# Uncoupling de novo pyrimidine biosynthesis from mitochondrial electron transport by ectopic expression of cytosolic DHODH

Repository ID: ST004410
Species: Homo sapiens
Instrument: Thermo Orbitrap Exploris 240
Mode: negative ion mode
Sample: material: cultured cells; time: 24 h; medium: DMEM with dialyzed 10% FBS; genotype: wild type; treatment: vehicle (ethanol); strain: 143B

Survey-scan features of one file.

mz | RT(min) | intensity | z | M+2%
205.083 | 5.42 | 1.4e5 | - | -
71.014 | 5.44 | 2.0e5 | - | -
224.166 | 5.44 | 1.6e5 | - | -
194.906 | 5.45 | 2.4e5 | - | -
61.000 | 5.47 | 6.9e5 | - | -
143.108 | 5.47 | 1.4e5 | - | -
641.091 | 5.47 | 1.1e5 | - | -
215.129 | 5.47 | 9.4e4 | - | -
226.864 | 5.50 | 3.8e5 | - | -
206.047 | 5.50 | 3.1e5 | - | -
325.184 | 5.52 | 1.6e5 | - | -
205.160 | 5.53 | 2.1e5 | - | -
117.075 | 5.55 | 3.4e5 | - | -
243.062 | 5.55 | 2.4e5 | - | -
76.970 | 5.55 | 2.2e5 | - | -
185.118 | 5.55 | 1.3e5 | - | -
87.045 | 5.56 | 1.7e5 | - | -
94.981 | 5.58 | 1.7e6 | - | -
146.966 | 5.58 | 2.6e5 | - | -
60.986 | 5.59 | 5.6e5 | - | -
199.170 | 5.59 | 3.5e5 | - | -
286.054 | 5.59 | 2.6e5 | - | -
124.122 | 5.62 | 1.1e6 | - | -
95.980 | 5.62 | 1.5e5 | - | -
117.075 | 5.64 | 3.2e5 | - | -
224.166 | 5.64 | 1.4e5 | - | -
135.030 | 5.67 | 8.9e5 | - | -
269.212 | 5.67 | 3.9e5 | - | -
297.244 | 5.67 | 1.9e5 | - | -
255.237 | 5.67 | 1.8e5 | - | -
168.050 | 5.67 | 1.7e5 | - | -
131.071 | 5.67 | 1.3e5 | - | -
573.115 | 5.69 | 5.3e5 | 1 | -
60.986 | 5.72 | 6.0e5 | - | -
122.968 | 5.72 | 1.0e5 | - | -
71.014 | 5.73 | 1.6e5 | - | -
184.961 | 5.75 | 2.2e5 | - | -
91.022 | 5.78 | 6.2e5 | - | -
226.864 | 5.78 | 3.9e5 | - | -
140.919 | 5.78 | 2.7e5 | - | -
257.240 | 5.79 | 2.9e5 | - | -
165.041 | 5.79 | 2.0e5 | - | -
143.071 | 5.79 | 1.4e5 | - | -
96.009 | 5.79 | 1.2e5 | - | -
60.009 | 5.83 | 2.8e5 | - | -
185.118 | 5.83 | 1.6e5 | - | -
61.004 | 5.84 | 1.8e5 | - | -
74.025 | 5.84 | 1.1e5 | - | -
185.155 | 5.86 | 1.6e5 | - | -
96.970 | 5.87 | 2.0e6 | - | -
302.007 | 5.87 | 3.8e5 | - | -
89.043 | 5.87 | 1.8e5 | - | -
114.056 | 5.89 | 1.9e6 | 1 | -
165.894 | 5.89 | 1.8e5 | - | -
142.917 | 5.90 | 2.5e5 | - | -
98.967 | 5.92 | 1.4e6 | - | -
300.009 | 5.92 | 2.9e5 | - | -
224.166 | 5.92 | 1.4e5 | - | -
192.034 | 5.92 | 1.2e5 | - | -
254.882 | 5.93 | 2.0e5 | - | -
76.970 | 5.93 | 1.5e5 | - | -
187.038 | 5.93 | 1.5e5 | - | -
60.995 | 5.95 | 9.7e5 | - | -
252.884 | 5.95 | 2.8e5 | - | -
114.020 | 5.95 | 1.3e5 | - | -
258.056 | 5.97 | 4.5e5 | - | -
206.067 | 5.97 | 2.7e5 | - | -
182.825 | 5.97 | 2.4e5 | - | -
60.982 | 5.97 | 2.0e5 | - | -
241.217 | 5.97 | 1.4e5 | - | -
219.175 | 5.97 | 1.1e5 | - | -
199.805 | 5.98 | 1.2e6 | - | -
60.987 | 5.98 | 5.0e5 | - | -
372.117 | 5.98 | 1.2e5 | - | -
80.917 | 6.00 | 1.9e6 | - | -
78.919 | 6.00 | 1.8e6 | - | -
273.101 | 6.00 | 3.3e5 | - | -
196.065 | 6.01 | 3.4e5 | - | -
170.997 | 6.01 | 2.8e5 | - | -
180.827 | 6.01 | 2.3e5 | - | -
257.063 | 6.01 | 1.3e5 | - | -
187.061 | 6.01 | 1.0e5 | - | -
237.124 | 6.03 | 1.6e6 | - | -
60.986 | 6.03 | 4.5e5 | - | -
287.052 | 6.03 | 1.5e5 | - | -
185.155 | 6.03 | 1.1e5 | - | -
363.971 | 6.04 | 1.7e5 | - | -
242.103 | 6.04 | 1.7e5 | - | -
451.109 | 6.04 | 1.6e5 | - | -
282.084 | 6.04 | 1.3e5 | - | -
60.968 | 6.04 | 1.1e5 | - | -
417.179 | 6.04 | 9.9e4 | - | -
60.999 | 6.06 | 4.8e5 | - | -
293.114 | 6.06 | 1.5e5 | - | -
164.839 | 6.06 | 1.2e5 | - | -
215.033 | 6.07 | 1.8e6 | - | -
328.168 | 6.07 | 6.7e5 | 1 | 40
293.176 | 6.07 | 3.4e5 | - | -
292.005 | 6.07 | 2.6e5 | - | -
290.007 | 6.07 | 2.4e5 | - | -
184.823 | 6.07 | 1.7e5 | - | -
96.009 | 6.07 | 1.5e5 | - | -
102.056 | 6.07 | 1.4e5 | - | -
92.928 | 6.09 | 1.5e6 | - | -
256.059 | 6.09 | 1.2e6 | - | -
188.093 | 6.09 | 5.7e5 | - | -
196.065 | 6.09 | 4.2e5 | - | -
330.919 | 6.09 | 3.7e5 | - | -
174.947 | 6.09 | 3.6e5 | - | -
441.080 | 6.09 | 3.0e5 | - | -
290.088 | 6.09 | 2.9e5 | - | -
304.016 | 6.09 | 2.7e5 | - | -
202.083 | 6.09 | 2.3e5 | - | -
329.152 | 6.09 | 2.0e5 | - | -
187.109 | 6.09 | 1.9e5 | - | -
318.061 | 6.09 | 1.9e5 | - | -
314.905 | 6.09 | 1.4e5 | - | -
325.184 | 6.09 | 1.4e5 | - | -
211.084 | 6.09 | 1.2e5 | - | -
140.872 | 6.09 | 1.2e5 | - | -
312.908 | 6.11 | 3.6e5 | - | -
143.108 | 6.11 | 1.7e5 | - | -
232.094 | 6.11 | 1.6e5 | - | -
450.116 | 6.11 | 1.2e5 | - | -
161.057 | 6.11 | 1.1e5 | - | -
339.199 | 6.11 | 9.7e4 | - | -
136.877 | 6.12 | 3.4e5 | - | -
379.082 | 6.12 | 1.1e5 | - | -
238.025 | 6.14 | 6.9e5 | - | -
295.984 | 6.14 | 4.1e5 | - | -
377.085 | 6.14 | 2.4e5 | - | -
304.034 | 6.15 | 6.1e5 | - | -
138.875 | 6.15 | 2.6e5 | - | -
252.941 | 6.15 | 1.6e5 | - | -
92.928 | 6.17 | 1.9e6 | - | -
210.932 | 6.17 | 4.8e5 | - | -
383.122 | 6.17 | 4.0e5 | - | -
240.022 | 6.17 | 3.0e5 | - | -
247.060 | 6.17 | 3.0e5 | - | -
198.954 | 6.17 | 2.1e5 | - | -
253.999 | 6.17 | 1.6e5 | - | -
94.925 | 6.18 | 1.4e6 | - | -
246.109 | 6.18 | 2.3e5 | - | -
175.072 | 6.18 | 1.3e5 | - | -
211.001 | 6.18 | 1.2e5 | - | -
443.078 | 6.18 | 1.2e5 | - | -
74.025 | 6.18 | 8.7e4 | - | -
61.000 | 6.20 | 4.2e5 | - | -
191.067 | 6.20 | 1.6e5 | - | -
135.069 | 6.20 | 1.3e5 | - | -
92.928 | 6.21 | 1.9e6 | - | -
216.043 | 6.21 | 1.6e6 | - | -
248.054 | 6.21 | 1.0e6 | - | -
132.946 | 6.21 | 6.0e5 | - | -
449.112 | 6.21 | 5.0e5 | - | -
164.039 | 6.21 | 4.2e5 | - | -
297.981 | 6.21 | 2.3e5 | - | -
205.083 | 6.21 | 2.0e5 | - | -
144.866 | 6.21 | 1.9e5 | - | -
273.120 | 6.21 | 1.8e5 | - | -
306.013 | 6.21 | 1.7e5 | - | -
150.056 | 6.21 | 1.6e5 | - | -
187.061 | 6.21 | 1.1e5 | - | -
306.076 | 6.23 | 4.7e5 | - | -
96.922 | 6.23 | 3.7e5 | - | -
145.062 | 6.23 | 1.5e5 | - | -
152.884 | 6.23 | 1.5e5 | - | -
217.026 | 6.23 | 1.5e5 | - | -
178.054 | 6.23 | 1.4e5 | - | -
108.902 | 6.23 | 1.1e5 | - | -
318.010 | 6.23 | 9.6e4 | - | -
245.043 | 6.25 | 1.6e6 | - | -
319.006 | 6.25 | 2.9e5 | - | -
260.980 | 6.25 | 2.0e5 | - | -
361.006 | 6.25 | 1.7e5 | - | -
76.970 | 6.25 | 1.1e5 | - | -
60.994 | 6.26 | 1.6e6 | - | -
208.934 | 6.26 | 1.5e6 | - | -
136.892 | 6.26 | 1.3e6 | - | -
164.840 | 6.26 | 6.8e5 | - | -
162.842 | 6.26 | 6.4e5 | - | -
218.040 | 6.26 | 5.7e5 | - | -
164.837 | 6.26 | 5.1e5 | - | -
119.050 | 6.26 | 2.3e5 | - | -
166.837 | 6.26 | 2.3e5 | - | -
209.934 | 6.26 | 1.8e5 | - | -
258.982 | 6.26 | 1.5e5 | - | -
198.809 | 6.26 | 1.4e5 | - | -
103.999 | 6.26 | 1.0e5 | - | -
297.243 | 6.28 | 1.4e5 | - | -
257.240 | 6.28 | 1.3e5 | - | -
157.087 | 6.28 | 1.2e5 | - | -
196.065 | 6.29 | 6.7e5 | - | -
283.030 | 6.29 | 4.7e5 | - | -
156.043 | 6.29 | 2.5e5 | - | -
367.105 | 6.29 | 2.0e5 | - | -
163.040 | 6.29 | 1.7e5 | - | -
241.217 | 6.29 | 1.7e5 | - | -
161.046 | 6.29 | 1.4e5 | - | -
246.046 | 6.29 | 1.2e5 | - | -
838.005 | 6.29 | 1.1e5 | - | -
182.825 | 6.29 | 8.7e4 | - | -
101.061 | 6.31 | 9.7e5 | - | -
169.098 | 6.31 | 4.7e5 | - | -
286.912 | 6.31 | 4.4e5 | - | -
166.835 | 6.31 | 3.2e5 | - | -
232.925 | 6.31 | 3.0e5 | - | -
359.124 | 6.31 | 1.9e5 | - | -
288.909 | 6.31 | 1.6e5 | - | -
172.958 | 6.31 | 1.3e5 | - | -
179.056 | 6.32 | 8.7e5 | - | -
216.099 | 6.32 | 2.0e5 | - | -
201.088 | 6.32 | 1.7e5 | - | -
217.047 | 6.32 | 1.6e5 | - | -
200.806 | 6.32 | 1.5e5 | - | -
158.040 | 6.32 | 1.0e5 | - | -
114.020 | 6.32 | 9.4e4 | - | -
205.075 | 6.32 | 9.3e4 | - | -
87.045 | 6.34 | 1.6e5 | - | -
216.039 | 6.34 | 1.1e5 | - | -
61.000 | 6.35 | 3.8e5 | - | -
282.033 | 6.35 | 1.4e5 | - | -
89.024 | 6.37 | 1.4e6 | - | -
112.986 | 6.37 | 8.9e5 | - | -
226.863 | 6.37 | 2.6e5 | - | -
187.098 | 6.37 | 1.9e5 | - | -
184.961 | 6.37 | 1.2e5 | - | -
119.035 | 6.37 | 1.1e5 | - | -
573.115 | 6.38 | 2.1e6 | 1 | -
196.065 | 6.38 | 4.6e5 | - | -
376.118 | 6.38 | 4.0e5 | - | -
259.130 | 6.38 | 3.7e5 | - | -
78.959 | 6.38 | 2.3e5 | - | -
71.014 | 6.38 | 1.7e5 | - | -
227.104 | 6.38 | 1.1e5 | - | -
63.680 | 6.38 | 1.0e5 | - | -
108.902 | 6.38 | 1.0e5 | - | -
180.060 | 6.38 | 9.8e4 | - | -
245.114 | 6.40 | 2.9e5 | - | -
145.062 | 6.40 | 8.9e4 | - | -
311.169 | 6.40 | 7.1e4 | - | -
103.999 | 6.42 | 1.2e5 | - | -
89.024 | 6.43 | 1.3e6 | - | -
575.110 | 6.43 | 3.5e5 | - | -
766.670 | 6.43 | 1.3e5 | - | -
213.150 | 6.43 | 8.3e4 | - | -
128.997 | 6.45 | 7.2e4 | - | -
112.986 | 6.46 | 1.4e6 | - | -
286.054 | 6.46 | 2.8e5 | - | -
838.672 | 6.46 | 2.1e5 | - | -
156.946 | 6.46 | 1.2e5 | - | -
199.134 | 6.46 | 1.1e5 | - | -
102.056 | 6.46 | 9.5e4 | - | -
121.029 | 6.46 | 9.2e4 | - | -
784.149 | 6.49 | 7.7e4 | - | -
174.957 | 6.51 | 7.8e5 | - | -
91.022 | 6.51 | 2.3e5 | - | -
76.970 | 6.51 | 9.5e4 | - | -
128.892 | 6.51 | 9.1e4 | - | -
114.020 | 6.51 | 8.2e4 | - | -
837.007 | 6.52 | 1.4e5 | - | -
784.336 | 6.52 | 1.2e5 | - | -
401.215 | 6.52 | 9.8e4 | - | -
130.889 | 6.52 | 8.9e4 | - | -
356.982 | 6.52 | 7.3e4 | - | -
185.118 | 6.54 | 1.5e5 | - | -
202.803 | 6.54 | 8.9e4 | - | -
143.108 | 6.54 | 5.4e4 | - | -
89.024 | 6.56 | 1.5e6 | - | -
106.041 | 6.56 | 3.1e5 | - | -
640.332 | 6.56 | 8.3e4 | - | -
217.048 | 6.57 | 1.7e6 | - | -
697.330 | 6.57 | 1.2e5 | - | -
185.082 | 6.57 | 9.4e4 | - | -
185.155 | 6.57 | 8.6e4 | - | -
213.186 | 6.57 | 7.3e4 | - | -
553.989 | 6.57 | 7.2e4 | - | -
411.982 | 6.57 | 5.8e4 | - | -
80.917 | 6.59 | 1.1e5 | - | -
286.880 | 6.59 | 1.0e5 | - | -
289.070 | 6.60 | 1.1e5 | - | -
409.985 | 6.60 | 1.0e5 | - | -
658.000 | 6.60 | 9.4e4 | - | -
840.669 | 6.60 | 8.8e4 | - | -
220.049 | 6.60 | 6.7e4 | - | -
767.999 | 6.60 | 6.4e4 | - | -
72.943 | 6.62 | 7.2e5 | - | -
677.664 | 6.62 | 7.9e4 | - | -
346.890 | 6.62 | 7.5e4 | - | -
112.986 | 6.63 | 1.9e6 | - | -
181.072 | 6.63 | 4.3e5 | - | -
193.979 | 6.63 | 2.2e5 | - | -
499.655 | 6.63 | 1.4e5 | - | -
804.002 | 6.63 | 9.5e4 | - | -
157.037 | 6.63 | 8.2e4 | - | -
489.490 | 6.63 | 7.3e4 | - | -
87.009 | 6.65 | 9.2e5 | - | -
88.004 | 6.65 | 2.4e5 | - | -
834.012 | 6.65 | 6.1e4 | - | -
132.868 | 6.65 | 6.0e4 | - | -
89.024 | 6.66 | 1.5e6 | - | -
164.840 | 6.66 | 2.1e5 | - | -
498.324 | 6.66 | 1.3e5 | - | -
782.340 | 6.66 | 8.2e4 | - | -
288.877 | 6.68 | 8.4e4 | - | -
96.009 | 6.68 | 8.0e4 | - | -
238.128 | 6.68 | 7.1e4 | - | -
102.056 | 6.68 | 6.9e4 | - | -
332.146 | 6.68 | 5.5e4 | - | -
70.946 | 6.70 | 1.2e6 | - | -
72.943 | 6.70 | 1.0e6 | - | -
181.072 | 6.70 | 4.3e5 | - | -
696.664 | 6.70 | 1.6e5 | - | -
802.005 | 6.70 | 1.2e5 | - | -
803.337 | 6.70 | 9.1e4 | - | -
214.049 | 6.70 | 6.4e4 | - | -
222.044 | 6.70 | 6.3e4 | - | -
197.808 | 6.71 | 3.9e5 | - | -
195.811 | 6.71 | 3.0e5 | - | -
785.668 | 6.73 | 1.4e5 | - | -
787.000 | 6.74 | 1.5e5 | - | -
515.992 | 6.74 | 1.2e5 | - | -
213.150 | 6.74 | 9.0e4 | - | -
804.667 | 6.74 | 7.4e4 | - | -
135.030 | 6.76 | 4.4e5 | - | -
202.083 | 6.76 | 9.9e4 | - | -
89.024 | 6.77 | 1.7e6 | - | -
72.943 | 6.77 | 1.3e6 | - | -
87.009 | 6.77 | 1.1e6 | - | -
128.035 | 6.77 | 8.1e5 | - | -
785.003 | 6.77 | 2.2e5 | - | -
290.088 | 6.77 | 2.0e5 | - | -
641.663 | 6.77 | 1.7e5 | - | -
171.066 | 6.77 | 9.5e4 | - | -
103.040 | 6.77 | 8.3e4 | - | -
357.980 | 6.77 | 8.1e4 | - | -
217.045 | 6.77 | 6.2e4 | - | -
82.030 | 6.77 | 5.4e4 | - | -
766.004 | 6.77 | 4.7e4 | - | -
70.946 | 6.79 | 1.6e6 | - | -
658.665 | 6.79 | 7.5e4 | - | -
382.485 | 6.79 | 5.9e4 | - | -
175.072 | 6.79 | 4.8e4 | - | -
215.033 | 6.80 | 1.6e6 | - | -
217.030 | 6.80 | 5.4e5 | - | -
96.968 | 6.80 | 1.6e5 | - | -
245.114 | 6.80 | 1.3e5 | - | -
835.343 | 6.80 | 9.5e4 | - | -
678.330 | 6.80 | 7.8e4 | - | -
117.019 | 6.82 | 9.8e5 | - | -
839.004 | 6.82 | 1.6e5 | - | -
781.009 | 6.82 | 7.3e4 | - | -
131.071 | 6.82 | 7.1e4 | - | -
490.489 | 6.82 | 6.6e4 | - | -
88.012 | 6.82 | 5.2e4 | - | -
200.015 | 6.82 | 4.1e4 | - | -
418.111 | 6.83 | 1.7e5 | - | -
675.668 | 6.83 | 8.8e4 | - | -
202.803 | 6.83 | 7.2e4 | - | -
146.867 | 6.83 | 5.5e4 | - | -
764.007 | 6.83 | 5.5e4 | - | -
173.118 | 6.83 | 4.6e4 | - | -
197.808 | 6.85 | 5.4e5 | - | -
164.840 | 6.85 | 2.1e5 | - | -
676.999 | 6.85 | 1.5e5 | - | -
210.932 | 6.85 | 1.0e5 | - | -
550.663 | 6.85 | 7.0e4 | - | -
624.662 | 6.85 | 6.9e4 | 3 | -
72.943 | 6.87 | 1.9e6 | - | -
304.034 | 6.87 | 1.3e6 | 1 | -
164.039 | 6.87 | 4.7e5 | - | -
233.078 | 6.87 | 1.4e5 | - | -
768.001 | 6.87 | 1.0e5 | - | -
269.249 | 6.87 | 8.9e4 | - | -
605.662 | 6.87 | 8.6e4 | - | -
587.995 | 6.87 | 7.1e4 | - | -
250.976 | 6.87 | 6.7e4 | - | -
764.671 | 6.87 | 6.6e4 | - | -
227.165 | 6.87 | 6.1e4 | - | -
642.995 | 6.87 | 6.0e4 | - | -
497.658 | 6.87 | 5.8e4 | - | -
677.664 | 6.88 | 8.5e4 | - | -
766.669 | 6.88 | 7.6e4 | - | -
221.082 | 6.88 | 6.2e4 | - | -
244.986 | 6.88 | 3.9e4 | - | -
128.035 | 6.90 | 9.8e5 | - | -
383.113 | 6.90 | 1.9e5 | - | -
138.020 | 6.91 | 5.9e4 | - | -
170.997 | 6.91 | 5.4e4 | - | -
178.054 | 6.91 | 5.2e4 | - | -
100.004 | 6.91 | 4.9e4 | - | -
233.155 | 6.91 | 4.8e4 | - | -
288.120 | 6.91 | 4.8e4 | - | -
659.997 | 6.93 | 1.1e5 | - | -
767.335 | 6.93 | 6.9e4 | - | -
419.090 | 6.93 | 6.0e4 | - | -
219.034 | 6.94 | 1.3e5 | - | -
277.051 | 6.94 | 1.2e5 | - | -
553.154 | 6.94 | 8.3e4 | - | -
692.004 | 6.94 | 7.2e4 | - | -
